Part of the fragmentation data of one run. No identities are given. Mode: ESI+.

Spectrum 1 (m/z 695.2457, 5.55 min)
337.103 4
353.098 70
354.101 20
365.135 100
366.143 12

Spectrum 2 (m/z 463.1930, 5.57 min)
97.024 6
121.030 11
147.118 5
149.023 4
149.066 4
159.116 4
185.057 4
207.106 4
215.024 4
233.081 9
233.159 4
255.057 4
265.143 4
269.158 4
345.011 4
345.171 4
347.106 5
364.181 4
439.148 4
460.287 5
461.302 5
463.192 100

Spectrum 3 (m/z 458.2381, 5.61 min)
105.033 32
115.040 12
147.115 7
148.080 8
149.060 100
150.063 8
150.087 7
160.995 6
161.097 7
165.056 10
249.024 6
253.145 10
288.112 8
292.009 6
313.103 6
365.151 8
371.098 6
374.169 6
399.047 6
399.119 7
439.222 8
455.150 6

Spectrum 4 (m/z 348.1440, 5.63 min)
77.036 4
91.054 4
105.034 60
106.036 11
108.017 4
121.028 64
121.110 5
122.035 8
122.996 4
127.074 4
136.045 5
137.025 5
149.060 94
150.068 4
165.055 100
166.057 14
179.035 4
181.048 8
185.061 4
211.138 4
215.024 16
262.932 4

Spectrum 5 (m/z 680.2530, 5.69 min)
337.104 48
338.107 15
339.107 4
353.096 4
365.135 100
366.139 16
367.125 4

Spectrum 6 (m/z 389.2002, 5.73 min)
125.104 12
136.042 10
147.115 11
154.001 32
163.013 16
182.033 30
183.027 15
201.042 19
210.068 16
219.054 46
225.064 23
237.063 89
238.063 18
247.115 11
265.057 29
269.139 14
283.068 12
303.111 59
321.118 100
329.148 37
331.101 14
363.055 14

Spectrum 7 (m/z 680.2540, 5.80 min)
337.105 61
338.109 20
339.112 5
365.135 100
366.138 34
366.196 3

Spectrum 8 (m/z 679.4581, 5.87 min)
335.089 10
337.103 41
338.105 5
365.136 100
366.139 23
367.135 4
679.459 77

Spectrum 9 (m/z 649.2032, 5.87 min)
149.060 4
335.088 28
336.090 6
337.103 100
338.109 15

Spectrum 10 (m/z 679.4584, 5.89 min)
335.085 6
337.104 52
338.109 14
365.134 100
366.141 19
367.118 6
367.137 5
679.458 52

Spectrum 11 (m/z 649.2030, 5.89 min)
335.085 10
337.104 100
338.108 13

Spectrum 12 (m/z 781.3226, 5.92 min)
95.048 7
120.080 10
143.088 7
195.110 10
239.158 7
251.203 8
270.149 10
279.172 9
280.170 11
317.181 8
337.101 10
454.679 7
582.532 8
601.267 8
604.724 9
613.683 7
662.282 8
699.591 9
721.308 27
722.301 11
767.460 9
781.321 100

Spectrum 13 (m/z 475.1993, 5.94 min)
105.042 11
114.046 9
149.061 100
157.086 9
161.034 13
163.074 13
201.071 9
205.154 10
223.087 10
233.087 11
257.111 13
263.166 10
267.154 17
291.181 9
295.146 21
335.089 9
355.163 15
361.124 22
415.181 25
416.185 9
473.328 14
475.206 14

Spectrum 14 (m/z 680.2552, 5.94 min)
307.093 5
337.103 51
338.105 10
365.135 100
366.137 22
397.180 3

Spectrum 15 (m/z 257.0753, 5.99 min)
105.033 100
121.096 6
122.104 8
123.038 9
131.089 9
136.929 7
137.097 7
145.103 14
155.026 7
161.133 9
163.027 7
163.076 22
165.024 7
181.034 13
194.125 6
197.012 7
201.089 6
202.005 13
205.121 6
215.027 7
217.033 10
217.188 6

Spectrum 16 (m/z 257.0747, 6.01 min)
83.098 7
105.033 100
105.057 17
106.039 10
107.088 8
112.090 6
123.081 10
123.948 8
137.135 10
143.051 8
145.002 7
163.078 9
177.090 13
190.967 7
198.022 7
203.070 7
215.019 8
229.072 11
233.034 8
233.111 13
235.141 25
240.099 7

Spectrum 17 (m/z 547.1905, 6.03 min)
233.077 15
251.118 3
337.103 100
338.106 19
545.349 3

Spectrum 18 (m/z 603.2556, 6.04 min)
105.032 4
119.050 4
127.077 5
127.113 5
149.062 5
193.086 4
217.047 13
243.115 4
257.072 4
261.106 32
277.147 5
287.081 4
294.130 4
295.974 4
335.213 4
337.101 14
365.136 100
366.141 16
369.096 5
425.093 4
451.235 4
554.216 5

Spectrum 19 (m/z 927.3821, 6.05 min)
95.088 2
129.073 2
217.047 2
265.154 2
337.098 2
366.223 2
425.223 2
476.262 1
485.252 2
562.338 2
571.280 2
665.307 1
788.372 2
807.334 2
808.338 2
867.366 9
867.490 1
868.366 5
869.377 3
923.017 10
924.014 2
927.382 100

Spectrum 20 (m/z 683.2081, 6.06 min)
217.046 31
218.049 4
335.217 8
337.103 100
337.190 3
337.237 5
338.106 26
339.109 4
365.092 5
365.135 11
366.108 5
366.139 9
369.091 20

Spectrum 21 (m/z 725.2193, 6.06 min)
83.053 6
161.057 6
217.046 100
218.049 11
245.111 9
332.118 7
337.103 8
353.174 7
365.097 14
365.135 23
366.097 7
366.136 31
369.092 87
370.095 13
377.197 6
379.117 81
380.117 25
381.131 15
461.285 6
504.942 6
695.196 6
723.482 9

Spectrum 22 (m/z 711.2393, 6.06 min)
105.036 3
149.060 15
217.046 52
218.050 4
313.105 3
337.106 5
365.098 68
365.134 100
366.107 13
366.138 35
367.125 3
369.091 31
395.148 3

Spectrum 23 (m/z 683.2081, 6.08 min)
149.061 6
217.047 27
335.222 5
337.103 100
337.231 7
338.101 14
339.109 5
365.131 25
366.100 8
366.136 19
367.142 3
369.095 20
437.193 6
680.465 3

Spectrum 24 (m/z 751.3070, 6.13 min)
133.085 5
173.132 5
212.134 5
253.132 5
253.154 8
293.128 6
337.106 13
355.694 5
365.127 8
389.192 9
409.057 6
437.145 6
437.194 100
438.197 25
443.343 6
453.183 6
527.317 5
590.321 6
615.212 6
641.772 5
695.299 8
711.953 8

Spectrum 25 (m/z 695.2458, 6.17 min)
337.104 38
338.106 4
381.130 100
382.134 26

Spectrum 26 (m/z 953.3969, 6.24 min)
157.101 6
167.082 6
179.070 6
182.115 6
263.193 6
335.219 7
366.143 7
381.117 16
392.222 7
405.998 8
409.230 6
512.270 18
513.259 7
613.737 8
614.098 6
639.316 8
682.705 8
728.421 6
893.374 12
894.373 9
914.877 6
953.399 100

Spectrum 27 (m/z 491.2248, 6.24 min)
99.043 7
105.034 8
129.068 9
144.136 9
206.030 8
221.114 9
229.099 9
255.026 7
261.158 10
271.116 35
281.161 7
292.917 10
344.874 7
374.232 8
375.143 32
376.140 13
396.062 8
443.234 8
454.230 9
488.313 10
489.335 13
491.223 100

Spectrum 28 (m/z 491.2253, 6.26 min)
80.988 12
91.058 10
103.059 9
107.052 8
117.089 9
121.101 10
123.083 10
149.054 10
167.107 7
225.104 9
231.146 9
251.916 7
261.103 13
271.109 34
272.121 7
337.912 8
351.008 8
357.233 7
369.184 18
375.138 19
376.140 12
491.223 100

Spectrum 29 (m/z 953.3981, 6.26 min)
97.061 5
154.096 6
155.071 5
155.091 6
208.145 6
259.020 7
290.122 5
311.125 8
311.157 7
381.133 22
382.133 10
393.241 6
451.259 6
485.235 7
513.275 5
552.787 5
724.304 5
811.286 6
846.926 6
893.367 10
950.445 5
953.403 100

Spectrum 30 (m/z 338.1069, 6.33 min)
105.034 100
106.035 49
133.077 15
149.055 53
150.058 24
160.989 22
183.997 18
201.006 28
205.079 18
215.025 48
216.029 19
219.012 40
219.087 13
220.020 20
254.148 16
297.156 17
307.187 13
318.206 18
335.035 14
336.211 14
336.267 20
338.108 80

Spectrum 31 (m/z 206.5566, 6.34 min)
77.041 16
94.003 7
105.036 96
105.074 6
106.037 35
108.079 7
118.004 7
119.084 6
121.087 6
124.085 7
147.980 17
148.084 14
154.113 7
160.991 23
161.992 7
177.092 7
179.001 50
189.009 8
197.009 100
198.017 12
199.044 6
202.012 27

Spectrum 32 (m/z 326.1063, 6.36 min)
105.034 79
106.038 4
149.059 100
150.064 11
181.033 3
199.045 16
207.049 6
225.060 16
226.062 3
251.076 3
303.070 10
311.073 6

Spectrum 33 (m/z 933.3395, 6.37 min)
619.223 100
620.227 34
621.223 9
637.235 17
638.235 6
669.329 5

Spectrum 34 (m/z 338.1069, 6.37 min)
105.032 100
106.037 70
109.066 16
136.064 19
149.064 30
150.061 40
153.066 19
167.106 20
176.157 30
182.998 13
183.031 15
204.995 14
219.013 36
219.102 14
219.186 22
241.035 18
256.103 22
280.139 14
286.092 21
297.149 16
336.192 19
338.111 68

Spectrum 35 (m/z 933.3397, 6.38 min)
619.223 100
620.228 34
621.223 10
622.224 3
637.235 17
638.233 7
669.328 4

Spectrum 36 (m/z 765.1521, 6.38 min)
451.037 38
452.039 6
469.046 100
470.051 15
471.044 6

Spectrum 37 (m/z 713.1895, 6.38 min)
149.064 4
337.102 5
371.078 5
389.088 4
399.074 100
400.077 23
401.084 3
402.055 4
411.058 7
417.085 68
418.089 12
419.093 5
420.063 5

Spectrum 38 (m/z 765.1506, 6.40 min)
337.105 3
371.077 3
451.035 35
452.037 7
453.036 3
469.046 100
470.049 18
471.046 8

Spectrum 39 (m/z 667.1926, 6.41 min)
337.104 13
338.104 4
351.118 14
351.182 4
352.121 4
353.076 100
354.080 16
355.080 6
373.223 17
374.229 5
391.238 6

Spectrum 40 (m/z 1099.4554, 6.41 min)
119.090 4
169.103 4
213.127 4
391.088 5
472.972 4
477.266 6
478.266 6
491.031 19
598.319 4
651.081 4
657.333 4
658.327 7
717.344 4
719.343 4
787.458 4
835.737 4
958.442 4
1039.433 4
1040.431 4
1094.464 4
1097.515 5
1099.454 100

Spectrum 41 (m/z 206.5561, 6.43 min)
105.033 67
106.034 6
121.077 7
123.078 6
124.092 5
160.989 33
166.036 7
179.002 40
181.032 6
182.999 5
197.012 100
201.051 8
202.014 33
203.017 5

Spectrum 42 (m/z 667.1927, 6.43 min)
149.059 6
269.116 3
337.104 98
338.105 25
351.081 5
351.119 24
351.185 7
353.077 100
353.160 3
353.204 4
354.082 19
355.079 9
370.193 5
371.209 6
373.224 27
391.228 4
664.428 4
665.443 12

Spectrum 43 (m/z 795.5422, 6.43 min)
129.068 3
150.064 6
174.076 4
184.075 3
229.213 4
254.203 3
266.144 4
326.122 4
334.089 6
339.292 3
373.069 6
381.125 7
391.079 3
416.151 3
421.187 7
425.178 3
469.061 4
479.270 4
481.200 21
481.356 3
521.314 3
795.537 100

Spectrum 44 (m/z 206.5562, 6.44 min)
77.031 4
77.064 4
97.025 3
105.034 100
106.039 11
110.976 4
116.998 5
136.047 3
137.005 3
147.985 14
160.990 30
161.079 4
163.024 4
165.996 9
179.001 24
179.994 5
184.006 13
194.976 4
197.011 34
198.017 4
199.043 12
202.014 17

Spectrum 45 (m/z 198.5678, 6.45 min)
105.034 100
106.037 26
119.050 10
147.986 13
160.990 30
168.025 13
168.886 10
181.036 36
182.037 48
183.031 24
189.040 9
197.014 16

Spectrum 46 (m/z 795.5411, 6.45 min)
135.082 8
149.058 5
159.106 6
164.919 5
251.148 5
327.136 5
334.095 17
339.294 5
353.210 6
354.188 6
373.069 4
383.102 5
421.240 5
480.257 5
480.326 8
481.203 10
483.130 5
484.193 5
519.013 5
526.202 4
753.483 4
795.544 100

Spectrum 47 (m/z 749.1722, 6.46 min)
89.059 7
149.059 14
150.065 5
271.079 7
311.076 8
329.088 17
330.091 7
337.098 10
355.100 36
356.105 9
357.097 4
379.807 5
409.221 4
433.080 5
435.059 100
436.063 17
437.055 17
438.052 5
453.067 77
454.071 22
455.070 12
653.335 5

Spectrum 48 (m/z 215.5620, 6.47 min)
77.041 11
100.991 5
105.034 100
106.038 5
117.000 11
131.086 4
147.986 6
157.013 4
157.038 4
160.992 34
161.993 10
165.974 7
165.994 9
179.000 50
184.007 8
193.016 5
197.011 82
199.047 4
202.018 18

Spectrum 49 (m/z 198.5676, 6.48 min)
77.041 16
103.868 7
105.033 100
105.063 6
119.034 26
119.066 11
121.028 7
121.100 11
145.006 11
150.018 8
157.081 8
160.990 9
163.031 26
173.028 7
175.014 7
178.997 6
181.035 40
182.034 16
197.011 9

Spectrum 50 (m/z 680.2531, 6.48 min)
243.101 3
337.104 57
338.106 10
363.121 6
365.134 100
365.260 3
366.138 17
367.136 4

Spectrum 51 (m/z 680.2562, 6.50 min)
149.056 3
337.103 62
338.106 12
363.119 3
365.135 100
366.138 17
367.146 4
367.241 4

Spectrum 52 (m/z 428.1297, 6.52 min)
105.035 24
109.102 4
149.060 16
181.040 4
197.014 4
210.053 5
215.024 6
245.031 9
263.042 16
264.044 4
267.057 6
271.072 100
272.078 9
273.070 3
285.063 10
289.059 6

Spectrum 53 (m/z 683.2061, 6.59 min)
149.061 6
233.078 100
234.079 17
305.208 4
337.103 28
338.107 20
339.113 4
353.098 94
354.102 22
355.113 5
365.134 73
366.139 54
367.135 15
369.061 6
369.196 5
371.099 6
373.228 3
387.073 14
388.080 4
399.080 4
405.084 15
406.086 4

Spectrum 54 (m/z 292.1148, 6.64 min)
148.036 11
149.062 12
155.110 13
156.979 18
160.988 18
165.012 23
179.001 30
181.035 12
193.006 15
199.043 40
201.057 11
210.117 11
211.017 24
213.040 12
215.021 100
233.036 19
234.036 13
240.058 12
249.067 46
251.038 11
267.052 26
285.068 11

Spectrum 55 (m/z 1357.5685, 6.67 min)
95.048 7
237.122 6
337.103 5
338.102 6
471.395 5
497.438 5
536.820 5
615.319 4
717.432 4
727.842 5
730.768 4
820.391 5
856.436 5
915.431 6
999.270 5
1035.490 5
1048.841 4
1144.745 4
1353.600 6
1354.593 4
1355.616 6
1357.563 100

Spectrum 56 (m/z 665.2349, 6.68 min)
337.103 64
338.108 12
351.119 100
352.123 21

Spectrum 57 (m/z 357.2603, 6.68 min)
105.034 54
107.090 9
120.090 7
133.064 6
147.114 7
149.060 12
163.076 14
164.912 7
167.139 7
197.016 8
210.000 7
221.090 8
239.054 6
269.060 6
282.121 6
299.016 6
311.145 6
311.188 7
314.140 6
331.224 7
355.285 9
357.262 100

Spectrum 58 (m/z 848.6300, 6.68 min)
117.091 38
131.082 11
159.097 8
175.104 10
175.133 100
176.136 11
177.110 15
193.117 9
199.132 12
233.172 27
277.218 9
291.220 14
337.104 21
349.265 18
367.282 8
378.722 8
398.264 8
516.234 9
517.336 9
807.999 22
832.598 8
848.621 52

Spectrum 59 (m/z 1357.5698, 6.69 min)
137.131 4
163.110 4
165.067 5
261.108 7
304.959 5
337.103 19
338.109 5
351.115 14
365.141 8
575.320 4
597.376 4
676.361 5
856.387 5
867.414 4
928.522 5
1055.296 5
1064.130 4
1157.535 5
1216.541 4
1353.625 11
1354.603 6
1357.573 100

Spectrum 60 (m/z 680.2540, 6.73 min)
337.103 9
351.119 100
352.122 19
353.124 3
365.135 13
366.137 4

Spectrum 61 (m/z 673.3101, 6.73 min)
149.058 4
163.075 11
289.116 5
345.179 100
346.183 15
351.119 15
352.125 4

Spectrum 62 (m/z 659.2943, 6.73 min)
149.059 16
163.075 5
289.115 7
337.103 13
345.178 100
346.182 15
347.182 3
351.119 6

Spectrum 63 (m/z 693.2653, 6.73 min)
121.060 3
133.087 4
164.083 3
165.089 3
177.110 6
221.137 5
247.201 4
283.179 3
291.236 5
337.099 4
351.120 66
352.122 17
365.135 100
366.139 22
381.184 4
451.228 5

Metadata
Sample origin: Homo sapiens
Acquired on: maXis
Study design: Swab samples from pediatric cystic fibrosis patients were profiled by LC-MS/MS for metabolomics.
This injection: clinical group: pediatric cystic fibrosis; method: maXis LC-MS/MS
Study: Pediatric CF samples
Repository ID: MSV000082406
